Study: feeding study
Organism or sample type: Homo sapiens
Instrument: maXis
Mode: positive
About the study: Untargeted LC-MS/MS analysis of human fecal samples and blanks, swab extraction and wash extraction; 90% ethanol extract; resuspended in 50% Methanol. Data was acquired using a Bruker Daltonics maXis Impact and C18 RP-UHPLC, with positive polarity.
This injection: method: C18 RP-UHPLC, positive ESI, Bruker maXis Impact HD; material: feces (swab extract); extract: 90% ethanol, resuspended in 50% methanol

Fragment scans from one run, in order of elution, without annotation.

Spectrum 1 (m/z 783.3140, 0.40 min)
moz: [143.071,203.092,185.081,97.029,221.102,145.048,127.040,204.096,481.184,222.104,155.069,144.077,85.029,113.060]
intensity: [999,504,234,211,192,106,90,81,76,69,67,61,47,44]

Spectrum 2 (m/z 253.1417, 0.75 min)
moz: [148.112,175.121,84.082,133.089,163.124,123.082,146.097,122.060,132.080,227.140,107.089,134.095,109.104,111.077]
intensity: [999,221,183,168,113,108,93,76,76,71,66,66,64,64]

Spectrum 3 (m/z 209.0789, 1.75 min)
moz: [162.056,144.044,134.061,163.059,116.049,148.040,174.985,145.049,89.039,140.957,133.053,135.066,92.051,107.049]
intensity: [999,400,228,206,193,115,45,43,32,32,30,29,26,26]

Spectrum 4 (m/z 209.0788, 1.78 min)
moz: [162.056,144.045,134.060,163.061,116.051,148.041,81.069,123.081,107.050,117.055,79.054]
intensity: [999,599,372,162,144,68,57,55,55,53,46]

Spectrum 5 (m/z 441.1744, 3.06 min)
moz: [441.176,166.065,140.071,267.120,253.139,111.074,235.111,237.115,157.016,138.068,201.044,390.178,231.063]
intensity: [999,100,66,56,53,46,44,43,39,38,37,36,36]

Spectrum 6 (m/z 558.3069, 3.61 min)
moz: [555.302,556.304,198.087,295.112,297.126,228.137,546.287,309.169,285.156,267.118,329.159,313.159,169.098,339.210]
intensity: [999,641,120,114,63,63,59,49,47,47,46,45,44,43]

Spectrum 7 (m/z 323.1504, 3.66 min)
moz: [164.071,136.076,124.076,323.147,182.083,165.075,126.090,235.131,137.080,123.081,321.128,109.064,265.139,305.133]
intensity: [999,459,130,106,91,87,48,37,34,31,29,28,25,25]

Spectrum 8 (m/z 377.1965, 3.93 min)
moz: [120.081,377.194,374.694,219.149,217.135,123.080,235.058,189.050,374.188,375.206,172.116,145.013,319.114,173.120]
intensity: [999,300,150,146,128,125,84,75,73,70,67,64,63,63]

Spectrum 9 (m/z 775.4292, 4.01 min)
moz: [775.429,415.198,133.083,413.176,329.157,267.123,480.195,431.182,255.116]
intensity: [999,8,8,7,6,6,6,5,5]

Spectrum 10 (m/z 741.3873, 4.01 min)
moz: [741.387]
intensity: [999]

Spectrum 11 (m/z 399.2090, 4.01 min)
moz: [399.209,209.077,211.097,263.082,245.068,227.060,396.701,123.081,179.070,397.224,120.078,337.161,167.066,277.098]
intensity: [999,367,279,196,195,186,164,140,128,127,109,108,107,106]

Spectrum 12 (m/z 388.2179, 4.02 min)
moz: [205.131,283.097,178.121,311.087,326.077,325.107,313.107,297.113,284.101,309.072,206.131,220.133,180.098,151.039]
intensity: [999,724,208,205,180,169,163,154,136,124,122,112,109,92]
